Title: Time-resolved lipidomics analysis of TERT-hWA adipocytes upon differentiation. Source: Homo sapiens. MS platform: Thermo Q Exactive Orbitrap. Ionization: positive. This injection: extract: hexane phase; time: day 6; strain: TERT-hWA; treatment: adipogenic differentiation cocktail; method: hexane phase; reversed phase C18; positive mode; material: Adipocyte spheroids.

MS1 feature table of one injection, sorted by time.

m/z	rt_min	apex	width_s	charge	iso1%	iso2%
364.2339	0.28	9.7e3	24	-	-	-
438.7945	0.32	1.0e4	24	-	-	-
576.7864	0.37	9.8e3	14	-	-	-
442.7545	0.37	9.7e3	30	-	-	-
282.2078	0.37	9.6e3	24	-	-	-
630.8068	0.41	9.1e3	21	-	-	-
557.3494	0.41	9.0e3	19	-	-	-
277.2166	0.46	1.0e4	16	-	-	-
378.3217	0.46	8.9e3	30	-	-	-
505.8627	0.50	1.2e4	24	-	-	-
500.8259	0.50	1.1e4	11	-	-	-
499.3152	0.55	1.1e4	19	-	-	-
302.2694	0.55	1.1e4	19	-	-	-
301.1414	0.77	2.6e5	13	-	-	-
252.1615	0.77	2.2e5	11	-	-	-
566.8895	0.77	2.1e5	13	-	-	-
556.8604	0.77	1.9e5	8	-	-	-
335.1256	0.77	1.6e5	11	-	-	-
634.8771	0.77	1.5e5	13	-	-	-
457.2778	0.77	1.4e5	13	-	-	-
624.8485	0.77	1.3e5	13	-	-	-
410.8567	0.77	1.1e5	13	-	-	-
478.8446	0.77	1.1e5	11	-	-	-
342.8692	0.77	8.9e4	16	-	-	-
422.8823	0.77	7.1e4	16	-	-	-
400.2547	0.82	2.6e5	11	-	-	-
298.2037	0.82	2.3e5	8	-	-	-
474.2917	0.82	1.8e5	11	-	-	-
358.2246	0.82	1.6e5	11	-	-	-
460.3119	0.82	1.4e5	11	-	-	-
257.2227	0.82	1.3e5	11	-	-	-
296.1700	0.82	1.2e5	11	-	-	-
383.2046	0.82	1.1e5	19	-	-	-
297.2077	0.82	8.2e4	11	-	-	-
336.2381	0.82	6.7e4	16	-	-	-
265.1646	0.82	4.1e4	16	-	-	-
260.1862	0.86	2.6e5	11	-	-	-
370.2439	0.86	2.5e5	11	-	-	-
416.2860	0.86	2.5e5	14	-	-	-
326.1805	0.86	2.3e5	11	-	-	-
